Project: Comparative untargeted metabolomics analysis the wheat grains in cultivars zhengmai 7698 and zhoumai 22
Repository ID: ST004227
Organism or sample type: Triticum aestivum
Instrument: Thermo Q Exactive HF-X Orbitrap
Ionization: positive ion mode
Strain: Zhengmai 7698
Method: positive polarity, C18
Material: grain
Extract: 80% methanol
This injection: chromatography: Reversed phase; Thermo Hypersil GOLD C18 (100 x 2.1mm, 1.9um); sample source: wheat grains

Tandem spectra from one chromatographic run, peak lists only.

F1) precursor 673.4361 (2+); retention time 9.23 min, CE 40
strong, 25-100%: 104.1073, 542.3214, 804.5487, 146.9817, 483.2494, 262.0811, 203.0082, 502.3297
weak, 0-25%: 300.9534, 745.4839, 805.5543, 216.0829, 621.4838, 184.0735

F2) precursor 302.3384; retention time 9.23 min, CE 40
strong, 25-100%: 302.2453
weak, 0-25%: 300.9859, 300.9417

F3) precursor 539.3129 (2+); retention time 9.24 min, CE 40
strong, 25-100%: 104.1074, 539.3145
weak, 0-25%: 86.0970, 319.1945, 509.7769, 184.0736, 502.3290, 180.9577, 337.2051, 473.1984, 974.5175, 124.9999, 198.9684, 240.0999

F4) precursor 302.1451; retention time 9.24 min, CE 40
strong, 25-100%: 302.2452
weak, 0-25%: 302.3283, 300.9461, 302.1657, 300.9874

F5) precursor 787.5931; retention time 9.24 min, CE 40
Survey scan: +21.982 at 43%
strong, 25-100%: 184.0736, 185.0772, 186.0781, 86.0970
weak, 0-25%: 125.0001, 87.1004, 300.9695, 787.5979, 60.0815, 187.0814, 127.0042, 71.0737, 126.0040, 104.1069

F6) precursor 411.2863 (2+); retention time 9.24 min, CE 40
strong, 25-100%: 319.1944, 502.3292, 337.2050, 86.0970
weak, 0-25%: 503.3330, 320.1982, 83.0861, 163.0156, 125.0000, 149.5492, 338.2086, 271.6585, 504.3420, 97.0653

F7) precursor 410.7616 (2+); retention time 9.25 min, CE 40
strong, 25-100%: 319.1945, 502.3291, 337.2050, 86.0970
weak, 0-25%: 320.1988, 503.3329, 83.0861, 163.0156, 125.0000, 338.2086, 149.5492, 271.6582, 351.2208, 81.0705

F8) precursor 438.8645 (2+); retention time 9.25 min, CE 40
strong, 25-100%: 299.2370, 168.6143, 159.6089, 299.7389
weak, 0-25%: 169.1160, 175.6223, 160.1107, 177.6197, 438.8651, 180.1226, 140.5829, 300.2400

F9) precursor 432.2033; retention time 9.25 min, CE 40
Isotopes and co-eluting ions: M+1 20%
strong, 25-100%: 302.2454
weak, 0-25%: 303.2482, 90.9771, 152.9473, 300.9811

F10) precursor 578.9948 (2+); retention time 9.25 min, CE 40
strong, 25-100%: 299.2371, 168.6143, 159.6090, 299.7388
weak, 0-25%: 438.8652, 439.3671, 169.1160, 160.1107, 175.6222, 300.2404, 177.6197, 439.8688, 180.1223, 337.2739

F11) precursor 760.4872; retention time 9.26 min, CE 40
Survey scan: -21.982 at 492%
strong, 25-100%: 184.0735, 760.4814, 167.9798, 124.9376
weak, 0-25%: 185.0770, 457.2323, 86.0970, 125.0001, 186.0780, 461.2053, 185.9910, 455.2143, 300.9755, 439.2188

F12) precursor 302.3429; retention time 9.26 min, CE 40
strong, 25-100%: 213.4455

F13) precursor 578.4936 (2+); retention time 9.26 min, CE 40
strong, 25-100%: 299.2371, 168.6143, 159.6090, 299.7389
weak, 0-25%: 438.8653, 439.3670, 169.1162, 175.6222, 160.1107, 177.6197, 215.3308

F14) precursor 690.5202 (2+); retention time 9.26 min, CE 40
strong, 25-100%: 319.1946, 502.3292, 337.2050, 410.7622, 503.3308
weak, 0-25%: 338.2090, 411.2654, 320.1970, 411.7685, 163.0158, 125.0001, 690.5171, 504.3417, 339.2175

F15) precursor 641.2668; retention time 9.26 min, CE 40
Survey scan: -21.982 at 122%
strong, 25-100%: 461.2038, 286.9903, 641.2665
weak, 0-25%: 124.9376, 462.2078, 300.9475, 86.0970, 268.9807

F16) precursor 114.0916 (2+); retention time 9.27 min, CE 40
strong, 25-100%: 114.0918, 216.0932, 216.0730, 72.0812, 216.1136, 71.0862, 69.0705
weak, 0-25%: 220.5287, 220.4964, 215.3903, 119.1772, 62.1757, 203.7126, 62.3827

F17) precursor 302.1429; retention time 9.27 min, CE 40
strong, 25-100%: 214.5548

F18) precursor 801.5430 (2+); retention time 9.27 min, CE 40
strong, 25-100%: 801.5393
weak, 0-25%: 502.3303, 319.1947, 163.0156, 521.3022, 661.4232, 125.0000, 503.3349, 1100.7521, 661.9234, 337.2051, 1101.7631, 184.0732, 820.5173

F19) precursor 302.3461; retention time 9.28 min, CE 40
strong, 25-100%: 214.2596
weak, 0-25%: 214.2343

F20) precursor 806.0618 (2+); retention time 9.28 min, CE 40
strong, 25-100%: 146.9818, 746.4811, 747.4905, 622.4889, 623.4991
weak, 0-25%: 214.3407, 745.4808, 600.5092, 621.4847, 601.5162, 147.9850, 121.1011, 300.9551, 119.0857

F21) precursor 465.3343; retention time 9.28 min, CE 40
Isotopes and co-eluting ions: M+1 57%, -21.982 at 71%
strong, 25-100%: 465.3305, 433.3434
weak, 0-25%: 214.0502, 214.0894, 313.1753, 434.3497, 447.2872, 300.9836, 451.3521, 300.9464, 451.2001, 303.2498, 214.1230, 214.9196

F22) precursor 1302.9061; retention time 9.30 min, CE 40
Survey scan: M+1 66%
strong, 25-100%: 184.0733
weak, 0-25%: 125.0000, 783.5726, 104.1073, 520.3398, 782.5687, 1302.9052, 185.0770, 521.3429, 98.9846

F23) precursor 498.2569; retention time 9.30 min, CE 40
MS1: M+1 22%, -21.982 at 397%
strong, 25-100%: 437.2039, 498.2566, 167.9798, 124.9377
weak, 0-25%: 184.0736, 62.9825, 226.9517, 90.9771, 185.0772, 185.9905, 438.2081, 186.0780, 142.9481, 86.0970

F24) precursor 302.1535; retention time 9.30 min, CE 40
strong, 25-100%: 216.0824

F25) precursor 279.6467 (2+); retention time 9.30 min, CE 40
strong, 25-100%: 263.2368, 245.2263, 95.0859, 69.0705, 81.0704, 109.1015, 83.0860, 97.1015, 55.0549
weak, 0-25%: 67.0549, 123.1169, 57.0706, 133.1012, 114.0914

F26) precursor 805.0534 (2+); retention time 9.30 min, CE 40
strong, 25-100%: 745.4767, 146.9817, 621.4849, 746.4805
weak, 0-25%: 622.4878, 599.5023, 300.9439, 121.1014, 133.1012, 465.2378, 300.9877, 123.1167, 600.5057, 163.0159

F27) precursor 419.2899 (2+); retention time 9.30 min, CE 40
strong, 25-100%: 279.6472, 280.1489
weak, 0-25%: 157.5377, 419.2897, 184.0738, 148.5323, 129.5246, 104.1075, 86.0970, 319.1941, 112.9914, 138.5298, 240.0998, 337.2061

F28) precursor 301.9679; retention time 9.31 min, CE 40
strong, 25-100%: 216.0728

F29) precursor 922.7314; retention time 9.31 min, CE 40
strong, 25-100%: 364.2156, 213.8477, 300.9664, 336.2218, 213.8700, 318.2110, 213.8246
weak, 0-25%: 213.9005, 316.1948, 710.3833, 213.9333, 213.7892, 283.3377, 834.5921

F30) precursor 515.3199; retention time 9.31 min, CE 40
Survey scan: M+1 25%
strong, 25-100%: 515.3187
weak, 0-25%: 57.2553, 57.2590, 213.7369, 185.0429

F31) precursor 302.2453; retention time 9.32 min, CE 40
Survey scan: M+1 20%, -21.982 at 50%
strong, 25-100%: 302.2455
weak, 0-25%: 213.8151

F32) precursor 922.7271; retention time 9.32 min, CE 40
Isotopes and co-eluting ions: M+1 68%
strong, 25-100%: 364.2166, 336.2208, 300.9498, 318.2129
weak, 0-25%: 84.9604, 301.0074, 334.2075, 710.0436, 120.8984, 672.2755, 768.2468, 97.9477, 125.0769, 913.4154

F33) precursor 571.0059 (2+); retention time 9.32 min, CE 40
strong, 25-100%: 430.8764, 431.3780, 291.2483, 300.2535, 291.7498, 160.6256, 320.2434
weak, 0-25%: 300.7549, 431.8776, 571.0065, 169.6309, 439.8810, 292.2492, 440.3834

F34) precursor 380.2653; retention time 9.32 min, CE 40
strong, 25-100%: 352.1935
weak, 0-25%: 348.2385, 320.2437, 89.9643, 72.9378, 334.1833, 353.1964, 128.9635, 366.2513, 332.1682, 348.1646, 159.9696, 131.9745, 350.1783

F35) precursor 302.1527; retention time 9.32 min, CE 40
strong, 25-100%: 302.2454
weak, 0-25%: 300.9563, 302.3271

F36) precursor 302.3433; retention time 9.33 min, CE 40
strong, 25-100%: 213.4499

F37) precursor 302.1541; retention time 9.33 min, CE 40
strong, 25-100%: 216.0623, 216.1000

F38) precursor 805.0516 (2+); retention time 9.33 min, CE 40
strong, 25-100%: 745.4778, 146.9818, 621.4856, 746.4815
weak, 0-25%: 622.4886, 599.5043, 465.2384, 133.1011, 119.0851, 300.9809, 123.1165, 121.1012, 600.5048, 135.1163

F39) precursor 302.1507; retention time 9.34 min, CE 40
strong, 25-100%: 302.2454
weak, 0-25%: 300.9520, 302.3269, 302.3081

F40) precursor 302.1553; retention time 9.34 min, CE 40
strong, 25-100%: 214.2518

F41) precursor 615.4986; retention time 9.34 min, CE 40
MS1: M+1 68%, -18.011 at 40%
strong, 25-100%: 615.4957, 81.0705, 95.0861, 67.0550
weak, 0-25%: 93.0704, 107.0859, 119.0858, 109.1015, 79.0549, 121.1015, 69.0706, 55.0550, 133.1012, 105.0704

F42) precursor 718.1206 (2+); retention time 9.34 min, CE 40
strong, 25-100%: 576.5071, 577.5125, 299.2372
weak, 0-25%: 168.6143, 159.6089, 438.8655, 299.7386, 575.5051, 439.3669, 109.1016, 300.9482, 175.6221, 169.1161, 123.1166

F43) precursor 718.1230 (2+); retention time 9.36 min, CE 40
strong, 25-100%: 576.5068, 577.5121, 299.2372
weak, 0-25%: 159.6089, 168.6142, 438.8644, 575.5034, 299.7386, 109.1015, 439.3665, 300.9831, 300.9309, 221.6758, 307.2817

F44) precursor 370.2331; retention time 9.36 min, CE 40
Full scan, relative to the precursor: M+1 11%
strong, 25-100%: 302.2454, 90.9771
weak, 0-25%: 214.0399, 303.2483, 58.0659, 300.9522

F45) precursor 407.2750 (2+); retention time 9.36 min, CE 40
strong, 25-100%: 240.0998, 267.6473, 407.2758, 313.2052, 184.0736, 129.5245, 86.0970, 157.5376, 125.0001
weak, 0-25%: 138.5296, 574.4513, 331.2157, 148.5322, 295.1950

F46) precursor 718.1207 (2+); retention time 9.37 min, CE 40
strong, 25-100%: 576.5064, 577.5126, 299.2371
weak, 0-25%: 168.6142, 213.5485, 159.6090, 438.8648, 575.5038, 299.7381, 439.3672, 109.1015, 213.5231, 300.9813, 123.1167

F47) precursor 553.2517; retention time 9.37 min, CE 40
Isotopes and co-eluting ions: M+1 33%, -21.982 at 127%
strong, 25-100%: 198.9744, 553.2512, 461.2039
weak, 0-25%: 124.9377, 462.2072, 300.9500, 216.9855, 535.2408

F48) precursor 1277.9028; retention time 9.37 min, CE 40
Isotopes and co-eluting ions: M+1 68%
strong, 25-100%: 184.0733
weak, 0-25%: 782.5687, 124.9999, 496.3396, 1277.9032, 98.9846, 104.1074, 783.5739

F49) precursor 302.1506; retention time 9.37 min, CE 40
strong, 25-100%: 216.0803

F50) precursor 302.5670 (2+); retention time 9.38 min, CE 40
strong, 25-100%: 216.0855

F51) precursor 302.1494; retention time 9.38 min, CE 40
strong, 25-100%: 302.2448
weak, 0-25%: 302.3081, 302.1620, 302.3256

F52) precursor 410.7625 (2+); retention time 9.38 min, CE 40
strong, 25-100%: 319.1945, 502.3293, 337.2050, 83.0861, 86.0970, 97.0653
weak, 0-25%: 109.0651, 69.0706, 320.1982, 503.3326, 163.0156, 125.0000, 338.2085, 81.0705

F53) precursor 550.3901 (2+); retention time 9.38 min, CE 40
strong, 25-100%: 319.1946, 502.3294, 337.2051, 86.0970
weak, 0-25%: 410.7616, 503.3331, 163.0157, 320.1984, 125.0001, 338.2092, 351.2201, 443.2563, 411.2627, 184.0733

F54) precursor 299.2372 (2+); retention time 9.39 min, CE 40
strong, 25-100%: 299.2369, 159.6089, 168.6143
weak, 0-25%: 160.1108, 169.1161, 175.6223, 55.0550, 177.6198, 69.0706, 56.9656, 140.5828, 240.1273, 180.1224, 216.1404

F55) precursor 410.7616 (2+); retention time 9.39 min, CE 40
strong, 25-100%: 319.1946, 502.3292, 337.2050, 83.0861, 86.0970
weak, 0-25%: 97.0653, 109.0652, 69.0706, 503.3330, 163.0157, 125.0001, 320.1980, 338.2089, 81.0705

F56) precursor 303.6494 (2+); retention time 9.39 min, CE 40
strong, 25-100%: 300.9833, 300.9409, 62.4937, 62.4906

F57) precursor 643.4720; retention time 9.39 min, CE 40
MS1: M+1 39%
strong, 25-100%: 364.2156, 336.2208, 318.2101
weak, 0-25%: 84.9602, 316.1945, 334.2058, 365.2193, 337.2234, 238.1116, 364.2705, 300.9484, 314.1801

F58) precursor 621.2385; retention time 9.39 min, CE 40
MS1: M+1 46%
strong, 25-100%: 553.2520, 198.9746, 461.2044
weak, 0-25%: 300.9538, 124.9374, 553.1604, 553.3479, 69.0516, 554.2512, 321.3142, 69.0550, 591.4134, 394.9434, 334.8390

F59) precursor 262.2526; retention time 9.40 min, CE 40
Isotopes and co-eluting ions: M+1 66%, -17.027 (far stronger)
strong, 25-100%: 81.0703, 95.0858, 67.0548, 109.1013
weak, 0-25%: 123.1169, 245.2264, 93.0703, 79.0548, 121.1013, 262.2529, 107.0858, 133.1012, 69.0705, 91.0547

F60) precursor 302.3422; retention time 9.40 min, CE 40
strong, 25-100%: 215.3180

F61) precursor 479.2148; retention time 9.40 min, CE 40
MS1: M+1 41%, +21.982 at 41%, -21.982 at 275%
strong, 25-100%: 479.2145, 461.2038, 124.9356
weak, 0-25%: 142.9482, 213.9530, 462.2073, 86.0953, 198.9729, 213.9872, 451.2052

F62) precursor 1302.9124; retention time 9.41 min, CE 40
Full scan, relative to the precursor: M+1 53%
strong, 25-100%: 184.0736
weak, 0-25%: 125.0001, 783.5753, 104.1075, 520.3404, 185.0771, 782.5712, 1302.8993, 521.3445, 300.9645, 98.9849, 784.5872

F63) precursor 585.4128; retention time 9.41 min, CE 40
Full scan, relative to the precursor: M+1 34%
strong, 25-100%: 585.4124
weak, 0-25%: 518.3214, 65.0431, 65.0475, 146.9812, 216.0877, 300.9471, 86.0966, 203.0531, 459.2462, 216.1082, 313.2733, 216.0684, 300.9919

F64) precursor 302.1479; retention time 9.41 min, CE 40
strong, 25-100%: 214.1291, 214.1550

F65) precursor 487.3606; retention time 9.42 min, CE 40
strong, 25-100%: 487.3611
weak, 0-25%: 473.1981, 154.9421, 136.9312, 455.1871, 210.9686, 172.9528, 90.9771, 350.8895, 228.9784, 319.1952, 288.9219, 337.2047, 192.9585

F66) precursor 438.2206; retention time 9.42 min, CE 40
strong, 25-100%: 299.2369
weak, 0-25%: 319.1944, 337.2050, 302.2455, 56.9656, 55.0550, 90.9772, 393.2314, 299.7391, 180.1227, 69.0707

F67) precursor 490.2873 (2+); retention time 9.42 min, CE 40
strong, 25-100%: 490.2866, 350.1670, 319.1948, 337.2050
weak, 0-25%: 350.6687, 433.2326, 337.2737, 98.9755, 81.0705, 95.0860, 97.0289, 85.0291, 170.9963, 213.8775

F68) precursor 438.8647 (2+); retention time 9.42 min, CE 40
strong, 25-100%: 299.2369, 168.6142, 159.6089, 319.1944, 299.7387, 337.2049
weak, 0-25%: 393.2310, 175.6221, 169.1161, 160.1106, 177.6196, 302.2460, 180.1222, 90.9771

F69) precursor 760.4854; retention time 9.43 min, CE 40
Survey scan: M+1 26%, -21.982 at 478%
strong, 25-100%: 760.4840, 184.0735, 167.9798, 124.9377
weak, 0-25%: 185.0770, 86.0970, 125.0000, 185.9905, 461.2057, 439.2208, 176.9921, 186.0782, 437.2053, 226.0215

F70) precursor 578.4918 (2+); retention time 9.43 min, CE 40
strong, 25-100%: 299.2372, 168.6143, 159.6090
weak, 0-25%: 299.7392, 438.8654, 439.3652, 175.6228, 169.1161, 300.9576, 160.1105, 177.6199, 81.0706, 95.0858, 300.2408

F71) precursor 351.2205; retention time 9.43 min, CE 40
strong, 25-100%: 319.1936, 337.2029
weak, 0-25%: 56.9656, 320.1978, 338.2073, 324.2211, 110.9758, 84.9602, 71.9525, 128.9859, 90.9772, 323.2454, 335.2094, 97.9678

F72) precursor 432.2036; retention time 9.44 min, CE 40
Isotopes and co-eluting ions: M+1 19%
strong, 25-100%: 302.2454
weak, 0-25%: 90.9772, 303.2494, 300.9650, 293.2357, 226.9517, 299.2377, 227.9551, 158.9640, 152.9469, 170.9582

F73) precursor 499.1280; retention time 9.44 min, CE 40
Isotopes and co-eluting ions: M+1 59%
strong, 25-100%: 499.1277, 226.9518, 90.9772
weak, 0-25%: 158.9641, 184.0735, 215.9229, 185.0771, 186.0779, 438.2073, 86.0967, 124.9997, 314.2775, 325.2109, 167.9790

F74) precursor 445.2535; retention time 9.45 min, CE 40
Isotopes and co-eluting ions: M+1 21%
strong, 25-100%: 377.2661
weak, 0-25%: 90.9771, 359.0287, 73.0475, 378.2697, 91.0579, 167.0555, 149.0451, 240.0996, 225.0438, 184.0736, 360.0291, 86.0968

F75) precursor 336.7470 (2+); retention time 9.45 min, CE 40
strong, 25-100%: 81.0705, 95.0860, 67.0549, 109.1015, 69.0706, 197.1195, 336.7473, 55.0551, 131.0016, 83.0861, 319.1941, 149.0122, 263.2371, 123.1171

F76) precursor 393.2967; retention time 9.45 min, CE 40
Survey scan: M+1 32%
strong, 25-100%: 319.1944, 393.2974, 337.2048
weak, 0-25%: 56.9656, 320.1982, 351.2206, 338.2084, 110.9755, 71.9526, 98.9757, 128.9865, 360.2208, 325.2019, 97.9679

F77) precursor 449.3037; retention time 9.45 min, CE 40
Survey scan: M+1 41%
strong, 25-100%: 449.3022
weak, 0-25%: 323.1966, 214.1847, 80.9482, 214.2227, 90.9771, 300.9759, 214.1459, 269.2184, 238.1833, 157.8851, 199.0538, 67.0546, 166.9363

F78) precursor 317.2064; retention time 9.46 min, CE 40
strong, 25-100%: 317.2081, 56.9656
weak, 0-25%: 110.9757, 128.9861, 97.9680, 71.9526, 62.9825, 171.0332, 227.0965, 143.0020, 279.1266, 105.0016, 119.0171, 216.1205

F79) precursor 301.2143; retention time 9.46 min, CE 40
strong, 25-100%: 131.0193, 113.0083, 245.0765, 83.0857, 119.0856, 80.9167

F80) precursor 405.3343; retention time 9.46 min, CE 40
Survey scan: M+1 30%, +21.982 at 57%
strong, 25-100%: 405.3357
weak, 0-25%: 214.0502, 64.9782, 214.0253, 200.9532, 300.9827, 300.9434, 332.1743, 81.0704, 90.9768

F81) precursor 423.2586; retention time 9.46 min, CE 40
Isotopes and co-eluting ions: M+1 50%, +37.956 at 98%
strong, 25-100%: 161.0295, 321.2276, 133.0347, 303.2168
weak, 0-25%: 423.2589, 377.2534, 339.2375, 335.2433, 322.2300, 131.0191, 151.0448, 103.0244, 162.0308, 115.0243

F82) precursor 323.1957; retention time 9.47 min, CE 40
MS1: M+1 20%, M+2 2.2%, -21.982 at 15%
strong, 25-100%: 323.1958
weak, 0-25%: 215.8164, 300.9721

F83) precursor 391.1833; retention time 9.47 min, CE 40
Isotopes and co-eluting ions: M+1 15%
strong, 25-100%: 323.1959
weak, 0-25%: 324.1992, 90.9772, 215.0144, 149.0239

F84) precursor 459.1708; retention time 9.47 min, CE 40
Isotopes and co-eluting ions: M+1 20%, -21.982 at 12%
strong, 25-100%: 323.1957
weak, 0-25%: 146.9818, 90.9771, 324.1993, 313.2740, 391.1834, 57.0707, 95.0861, 71.0862

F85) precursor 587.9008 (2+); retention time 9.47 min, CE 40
strong, 25-100%: 502.3293, 319.1947, 337.2051, 86.0970, 410.7622
weak, 0-25%: 503.3316, 125.0003, 163.0156, 320.1978, 213.3849, 351.2206, 338.2088, 411.2632, 443.2569

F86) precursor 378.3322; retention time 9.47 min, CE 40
strong, 25-100%: 214.9136, 214.9497

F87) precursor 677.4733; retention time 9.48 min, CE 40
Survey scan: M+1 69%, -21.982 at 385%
strong, 25-100%: 323.1960, 677.4766
weak, 0-25%: 300.9701, 329.3302, 461.7576, 184.0749, 274.1397, 238.0255, 239.9786, 127.9535, 635.3703, 142.8345

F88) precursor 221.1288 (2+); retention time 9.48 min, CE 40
strong, 25-100%: 221.1287, 90.9772
weak, 0-25%: 58.0659, 95.0861, 81.0705, 109.1017, 67.0550, 138.0912, 96.0814, 203.1801, 123.1168, 216.5839, 148.0760, 121.1016

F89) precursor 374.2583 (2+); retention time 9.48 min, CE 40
strong, 25-100%: 374.2579, 319.1945
weak, 0-25%: 149.0122, 131.0017, 337.2052, 81.0705, 197.1194, 67.0550, 95.0860, 56.9656, 214.7631, 243.1432, 109.1015, 69.0707

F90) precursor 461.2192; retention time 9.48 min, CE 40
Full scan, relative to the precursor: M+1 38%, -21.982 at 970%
strong, 25-100%: 387.1817, 198.9892
weak, 0-25%: 325.2020, 214.1001, 124.9372, 388.1827, 166.9628, 97.0262, 324.1988, 323.1935, 214.0649, 387.2402, 415.2116, 300.9695

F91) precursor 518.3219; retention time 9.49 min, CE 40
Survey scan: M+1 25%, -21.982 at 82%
strong, 25-100%: 459.2480, 518.3195, 146.9861, 313.2737
weak, 0-25%: 86.1000, 104.1107, 86.0932, 57.0693, 146.9712, 213.8422, 71.0838, 104.1018, 95.0892, 57.0730
